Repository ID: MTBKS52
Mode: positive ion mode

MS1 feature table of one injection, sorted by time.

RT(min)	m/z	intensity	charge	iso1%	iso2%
16.75	594.560	6.9e1	1	43	-
16.75	226.948	4.7e1	-	-	-
16.75	939.506	4.3e1	-	-	-
16.75	607.564	3.7e1	-	-	-
16.75	688.624	3.0e1	-	-	-
16.75	690.631	2.5e1	-	-	-
16.75	217.103	1.5e1	-	-	-
16.76	616.546	3.3e1	-	-	-
16.76	612.604	2.5e1	-	-	-
16.76	617.530	2.2e1	-	-	-
16.76	186.143	1.9e1	-	-	-
16.76	521.427	1.5e1	-	-	-
16.76	528.527	1.4e1	-	-	-
16.77	622.583	6.8e1	-	-	-
16.77	686.607	3.4e1	-	-	-
16.77	545.446	1.8e1	-	-	-
16.78	632.563	5.1e1	-	-	-
16.78	676.625	3.9e1	-	-	-
16.78	522.471	3.5e1	-	-	-
16.78	551.495	3.3e1	-	-	-
16.78	708.673	2.6e1	-	-	-
16.78	570.561	1.9e1	-	-	-
16.79	620.568	6.4e1	-	-	-
16.79	618.548	4.8e1	-	-	-
16.79	650.606	4.4e1	-	-	-
16.79	630.560	3.8e1	-	-	-
16.79	524.487	3.7e1	-	-	-
16.79	674.606	3.5e1	-	-	-
16.79	765.429	2.9e1	-	-	-
16.79	572.483	2.4e1	-	-	-
16.79	684.596	2.1e1	-	-	-
16.79	694.666	1.3e1	-	-	-
16.80	660.600	4.1e1	-	-	-
16.80	664.623	3.9e1	-	-	-
16.80	540.509	3.6e1	-	-	-
16.80	550.143	3.2e1	-	-	-
16.80	574.486	2.9e1	-	-	-
16.80	569.545	2.4e1	-	-	-
16.80	703.469	2.1e1	-	-	-
16.81	638.614	3.2e1	-	-	-
16.81	520.460	3.1e1	-	-	-
16.81	512.483	3.0e1	-	-	-
16.81	518.435	2.5e1	-	-	-
16.81	629.535	1.8e1	-	-	-
16.82	614.517	3.0e1	-	-	-
16.82	471.301	2.5e1	-	-	-
16.82	589.516	2.0e1	-	-	-
16.82	406.304	1.6e1	-	-	-
16.82	111.021	1.4e1	-	-	-
16.83	568.544	5.9e1	-	-	-
16.83	536.479	4.1e1	-	-	-
16.83	672.603	2.4e1	-	-	-
16.83	712.633	1.7e1	-	-	-
16.83	401.918	1.3e1	-	-	-
16.84	604.542	5.7e1	-	-	-
16.84	560.483	2.8e1	-	-	-
16.84	635.572	2.8e1	-	-	-
16.84	519.433	2.0e1	-	-	-
16.84	541.504	1.9e1	-	-	-
16.84	643.549	1.6e1	-	-	-
16.84	671.568	1.5e1	-	-	-
16.84	646.582	4.7e1	-	-	-
16.84	593.550	3.7e1	-	-	-
16.84	658.570	3.4e1	-	-	-
16.84	182.194	2.2e1	-	-	-
16.84	399.287	1.9e1	-	-	-
16.84	645.567	1.8e1	-	-	-
16.84	544.456	1.8e1	-	-	-
16.84	689.632	1.7e1	-	-	-
16.85	522.468	3.6e1	-	-	-
16.85	628.532	3.3e1	-	-	-
16.85	506.437	2.2e1	-	-	-
16.85	257.131	1.9e1	-	-	-
16.85	484.459	1.3e1	-	-	-
16.86	548.488	3.8e1	-	-	-
16.86	574.498	3.7e1	-	-	-
16.86	602.525	3.5e1	-	-	-
16.86	675.619	1.9e1	-	-	-
16.86	687.627	1.7e1	-	-	-
16.86	665.630	1.6e1	-	-	-
16.87	526.493	3.6e1	-	-	-
16.87	510.469	3.0e1	-	-	-
16.87	672.592	3.0e1	-	-	-
16.87	716.650	1.8e1	-	-	-
16.87	147.936	1.5e1	-	-	-
16.88	634.580	6.4e1	-	-	-
16.88	582.560	4.9e1	-	-	-
16.88	265.959	4.5e1	-	-	-
16.88	661.600	2.3e1	-	-	-
16.88	523.456	1.8e1	-	-	-
16.89	618.558	5.2e1	-	-	-
16.89	492.419	2.3e1	-	-	-
16.89	698.614	2.0e1	-	-	-
16.90	580.544	6.2e1	-	-	-
16.90	648.602	4.8e1	-	-	-
16.90	532.445	2.8e1	-	-	-
16.90	621.565	2.7e1	-	-	-
16.90	586.493	2.2e1	-	-	-
16.90	226.948	5.4e1	-	-	-
16.90	129.992	3.1e1	-	-	-
16.90	617.545	2.2e1	-	-	-
16.90	304.967	2.0e1	-	-	-
16.90	575.374	1.6e1	-	-	-
16.91	566.533	6.5e1	-	-	-
16.91	622.574	5.2e1	1	55	-
16.91	512.490	3.0e1	-	-	-
16.91	556.535	2.2e1	-	-	-
16.91	515.323	1.4e1	-	-	-
16.92	552.516	6.0e1	-	-	-
16.92	636.605	4.4e1	-	-	-
16.92	650.607	4.0e1	-	-	-
16.92	102.130	2.6e1	-	-	-
16.92	430.892	2.3e1	-	-	-
16.92	359.215	2.2e1	-	-	-
16.92	680.672	1.8e1	-	-	-
16.93	414.248	3.7e1	-	-	-
16.93	619.557	3.6e1	-	-	-
16.93	581.545	3.1e1	-	-	-
16.93	524.485	3.1e1	-	-	-
16.93	546.465	2.8e1	-	-	-
16.93	623.589	2.5e1	-	-	-
16.94	582.553	5.6e1	-	-	-
16.94	674.609	3.1e1	-	-	-
16.94	574.490	2.9e1	-	-	-
16.94	547.460	2.2e1	-	-	-
16.94	659.575	1.8e1	-	-	-
16.95	146.983	2.2e1	-	-	-
16.95	684.584	1.9e1	-	-	-
16.95	509.454	1.7e1	-	-	-
16.95	158.963	3.6e1	-	-	-
16.96	595.567	3.2e1	-	-	-
16.96	953.518	2.9e1	-	-	-
16.96	522.477	2.7e1	-	-	-
16.96	570.446	1.9e1	-	-	-
16.99	240.230	4.7e1	-	-	-
16.99	391.269	2.4e1	-	-	-
17.00	392.297	6.7e1	-	-	-
17.00	376.303	6.3e1	-	-	-
17.00	254.239	5.4e1	-	-	-
17.00	240.225	4.7e1	-	-	-
17.00	175.147	3.5e1	-	-	-
17.00	975.486	3.0e1	1	57	-
17.00	342.654	2.7e1	-	-	-
17.00	515.339	2.2e1	-	-	-
17.00	1128.379	1.9e1	-	-	-
17.01	613.440	7.3e1	-	-	-
17.01	193.159	4.7e1	-	-	-
17.01	211.169	3.6e1	-	-	-
17.01	894.407	3.1e1	-	-	-
17.01	198.186	3.0e1	-	-	-
17.01	649.606	6.7e1	-	-	-
17.01	650.617	5.4e1	-	-	-
17.01	431.301	3.1e1	-	-	-
17.01	607.566	2.9e1	-	-	-
17.01	682.580	2.1e1	-	-	-
17.01	173.128	1.7e1	-	-	-
17.02	391.278	3.3e1	-	-	-
17.02	635.572	3.3e1	-	-	-
17.02	535.460	2.4e1	-	-	-
17.02	976.457	1.6e1	-	-	-
17.03	779.437	3.2e1	-	-	-
17.03	700.618	2.8e1	-	-	-
17.03	910.418	1.4e1	-	-	-
17.04	566.523	7.2e1	-	-	-
17.04	853.392	7.1e1	1	49	-
17.04	636.593	6.9e1	-	-	-
17.04	592.540	6.7e1	-	-	-
17.04	590.519	5.3e1	-	-	-
17.04	540.505	4.1e1	-	-	-
17.04	619.569	3.5e1	-	-	-
17.04	928.471	3.1e1	-	-	-
17.04	821.471	3.0e1	-	-	-
17.04	522.471	2.9e1	-	-	-
17.04	557.440	2.8e1	-	-	-
17.04	575.499	2.7e1	-	-	-
17.05	550.495	6.6e1	-	-	-
17.05	534.461	3.7e1	-	-	-
17.05	672.594	3.5e1	-	-	-
17.05	539.490	3.0e1	-	-	-
17.05	895.406	1.9e1	-	-	-
17.06	564.508	7.7e1	-	-	-
17.06	413.247	6.9e1	-	-	-
17.06	1027.486	6.8e1	-	-	-
17.06	632.565	6.7e1	-	-	-
17.06	226.945	6.5e1	-	-	-
17.06	596.567	6.3e1	-	-	-
17.06	621.580	3.9e1	-	-	-
17.06	551.486	3.4e1	-	-	-
17.06	560.485	3.2e1	-	-	-
17.06	508.445	2.4e1	-	-	-
17.06	471.303	2.3e1	-	-	-
17.06	414.243	1.9e1	-	-	-
17.06	638.610	5.4e1	-	-	-
17.06	630.561	4.6e1	-	-	-
17.06	633.560	3.5e1	-	-	-
17.06	512.476	3.4e1	-	-	-
17.06	600.511	3.1e1	-	-	-
17.06	704.636	2.5e1	-	-	-
17.06	521.449	2.2e1	-	-	-
17.06	500.490	1.4e1	-	-	-
17.07	934.451	7.0e1	1	47	-
17.07	562.496	5.6e1	1	45	-
17.07	637.595	3.7e1	-	-	-
17.07	588.515	3.6e1	-	-	-
17.07	215.128	2.8e1	-	-	-
17.08	578.526	7.2e1	-	-	-
17.08	554.520	5.9e1	-	-	-
17.08	510.464	3.0e1	-	-	-
17.08	146.982	2.9e1	-	-	-
17.08	427.263	2.4e1	-	-	-
17.08	528.517	1.9e1	-	-	-
17.08	468.430	1.7e1	-	-	-
17.09	580.538	7.1e1	-	-	-
17.09	568.542	6.4e1	-	-	-
17.09	362.916	3.1e1	-	-	-
17.09	915.389	2.6e1	-	-	-
17.10	546.472	3.6e1	-	-	-
17.10	574.490	3.6e1	-	-	-
17.10	509.446	2.4e1	-	-	-
17.10	511.481	2.2e1	-	-	-
17.10	275.157	2.0e1	-	-	-
17.10	504.424	1.6e1	-	-	-
17.11	420.305	5.3e1	-	-	-
17.11	538.496	5.3e1	-	-	-
17.11	536.486	4.9e1	-	-	-
17.11	894.417	3.9e1	-	-	-
17.11	1103.655	3.8e1	-	-	-
17.11	129.990	3.2e1	-	-	-
17.11	601.508	1.8e1	-	-	-
17.12	576.507	5.4e1	-	-	-
17.12	614.505	4.7e1	-	-	-
17.12	548.488	4.1e1	-	-	-
17.12	533.443	3.3e1	-	-	-
17.12	651.611	2.9e1	-	-	-
17.12	684.595	2.4e1	-	-	-
17.12	634.582	7.2e1	-	-	-
17.12	660.592	5.8e1	-	-	-
17.12	658.579	4.4e1	-	-	-
17.12	647.577	4.4e1	-	-	-
17.12	859.537	3.3e1	-	-	-
17.12	469.902	2.5e1	-	-	-
17.12	506.442	2.4e1	-	-	-
17.12	673.606	2.0e1	-	-	-
17.12	571.447	1.8e1	-	-	-
17.13	534.469	3.6e1	-	-	-
17.13	663.623	2.7e1	-	-	-
17.13	860.514	1.5e1	-	-	-
17.13	186.145	1.4e1	-	-	-
17.14	592.543	7.7e1	-	-	-
17.14	618.554	7.1e1	1	50	-
17.14	144.986	6.2e1	-	-	-
17.14	526.501	4.6e1	-	-	-
17.14	623.589	3.5e1	-	-	-
17.14	215.123	3.5e1	-	-	-
17.14	508.449	2.6e1	-	-	-
17.14	482.439	2.4e1	-	-	-
17.14	643.554	2.4e1	-	-	-
17.14	102.090	1.7e1	-	-	-
17.15	576.516	6.1e1	-	-	-
17.15	581.538	4.3e1	-	-	-
17.15	704.656	3.7e1	-	-	-
17.15	520.454	3.5e1	-	-	-
17.15	714.641	2.4e1	-	-	-
17.15	822.484	1.7e1	-	-	-
17.15	728.642	1.6e1	-	-	-
17.15	124.093	1.3e1	-	-	-
17.15	867.339	1.3e1	-	-	-
17.16	442.275	7.7e1	-	-	-
17.16	550.501	5.7e1	-	-	-
17.16	650.606	5.3e1	-	-	-
17.16	607.558	4.6e1	-	-	-
17.16	593.536	4.6e1	-	-	-
17.16	684.150	4.3e1	1	61	-
17.16	633.566	3.4e1	-	-	-
17.16	642.541	3.0e1	-	-	-
17.16	686.597	3.0e1	-	-	-
17.16	625.603	2.9e1	-	-	-
17.16	498.466	2.7e1	-	-	-
17.16	639.611	2.6e1	-	-	-
17.16	102.095	1.9e1	-	-	-
17.17	648.585	6.1e1	-	-	-
17.17	685.160	3.8e1	-	-	-
17.17	591.524	3.6e1	-	-	-
17.17	605.553	2.9e1	-	-	-
17.17	665.614	2.3e1	-	-	-
17.17	691.627	1.7e1	-	-	-
17.17	497.458	1.6e1	-	-	-
17.17	582.555	7.0e1	-	-	-
17.17	443.297	6.8e1	-	-	-
17.17	554.529	5.0e1	-	-	-
17.17	933.457	4.8e1	-	-	-
17.17	666.620	3.5e1	-	-	-
17.17	667.640	2.8e1	-	-	-
17.17	535.467	2.7e1	-	-	-
17.17	665.629	2.6e1	-	-	-
17.17	854.383	2.0e1	-	-	-
17.17	393.276	1.7e1	-	-	-
17.18	674.604	4.9e1	-	-	-
17.18	692.647	3.1e1	-	-	-
17.18	577.515	2.9e1	-	-	-
17.18	547.461	2.4e1	-	-	-
17.18	197.969	1.8e1	-	-	-
17.18	696.603	1.8e1	-	-	-
17.18	504.400	1.6e1	-	-	-
17.18	703.631	1.3e1	-	-	-
17.19	632.565	7.3e1	-	-	-
17.19	534.463	3.6e1	-	-	-
17.19	129.993	3.5e1	-	-	-
17.19	597.570	2.9e1	-	-	-
17.19	492.423	2.3e1	-	-	-
17.19	679.651	2.3e1	-	-	-
17.19	304.964	2.0e1	-	-	-
17.19	682.588	1.7e1	-	-	-
17.19	103.961	1.5e1	-	-	-
17.19	519.425	1.3e1	-	-	-
17.20	636.601	6.9e1	-	-	-
17.20	524.482	5.0e1	-	-	-
17.20	430.896	4.5e1	-	-	-
17.20	579.529	4.5e1	-	-	-
17.20	635.577	4.4e1	-	-	-
17.20	401.920	3.0e1	-	-	-
17.20	651.603	2.9e1	-	-	-
17.20	577.495	2.8e1	-	-	-
17.20	539.483	2.4e1	-	-	-
17.21	604.536	7.3e1	-	-	-
17.21	522.465	4.1e1	-	-	-
17.21	684.591	2.8e1	-	-	-
17.21	511.466	2.0e1	-	-	-
17.22	443.304	6.0e1	-	-	-
17.22	526.496	4.8e1	-	-	-
17.22	649.599	3.9e1	-	-	-
17.22	565.509	3.6e1	-	-	-
17.22	551.499	3.1e1	-	-	-
17.22	537.484	2.9e1	-	-	-
17.22	570.443	2.9e1	-	-	-
17.22	555.536	1.9e1	-	-	-
17.23	567.534	4.1e1	-	-	-
17.23	652.630	3.7e1	-	-	-
17.23	531.349	3.5e1	-	-	-
17.23	656.557	3.2e1	-	-	-
17.23	698.608	2.8e1	-	-	-
17.23	547.451	2.3e1	-	-	-
17.23	603.366	1.4e1	-	-	-
17.23	365.870	1.3e1	-	-	-
17.23	596.572	7.3e1	-	-	-
17.23	540.513	5.1e1	-	-	-
17.23	676.621	4.2e1	-	-	-
17.23	614.522	3.6e1	-	-	-
17.23	642.551	2.8e1	-	-	-
17.23	575.367	2.3e1	-	-	-
17.23	681.666	1.9e1	-	-	-
17.23	326.869	1.8e1	-	-	-
17.24	550.497	6.7e1	-	-	-
17.24	660.599	5.9e1	-	-	-
17.24	609.574	4.5e1	-	-	-
17.24	525.485	2.8e1	-	-	-
17.24	553.509	2.7e1	-	-	-
17.24	498.874	2.4e1	-	-	-
17.24	569.556	2.4e1	-	-	-
17.24	571.439	1.6e1	-	-	-
17.24	569.424	1.5e1	-	-	-
17.24	473.197	1.5e1	-	-	-
17.25	646.578	7.3e1	-	-	-
17.25	960.503	4.4e1	-	-	-
17.25	671.591	1.5e1	-	-	-
17.26	506.430	2.1e1	-	-	-
17.26	217.101	2.1e1	-	-	-
17.26	537.872	2.0e1	-	-	-
17.26	186.149	1.8e1	-	-	-
17.26	519.432	1.8e1	-	-	-
17.26	393.271	1.7e1	-	-	-
17.26	500.479	1.6e1	-	-	-
17.26	517.424	1.5e1	-	-	-
17.26	490.416	1.4e1	-	-	-
17.27	648.599	7.5e1	-	-	-
17.27	596.563	6.7e1	-	-	-
17.27	650.602	6.5e1	-	-	-
17.27	550.502	6.4e1	-	-	-
17.27	662.611	5.9e1	-	-	-
17.27	633.563	3.8e1	-	-	-
17.27	469.899	3.8e1	-	-	-
17.27	581.536	3.5e1	-	-	-
17.27	570.431	3.0e1	-	-	-
17.27	480.422	2.3e1	-	-	-
17.28	564.511	7.1e1	-	-	-
17.28	610.590	6.7e1	-	-	-
17.28	646.584	5.6e1	-	-	-
17.28	619.568	3.7e1	-	-	-
17.28	229.137	3.6e1	-	-	-
17.28	651.630	2.6e1	-	-	-
17.28	680.684	2.1e1	-	-	-
17.28	518.433	1.9e1	-	-	-
17.28	147.932	1.4e1	-	-	-
17.28	170.097	1.3e1	-	-	-
17.28	637.609	3.9e1	-	-	-
17.28	534.472	3.9e1	-	-	-
17.28	362.906	3.2e1	-	-	-
17.28	714.640	2.6e1	-	-	-
17.28	563.506	2.6e1	-	-	-
17.28	512.496	2.5e1	-	-	-
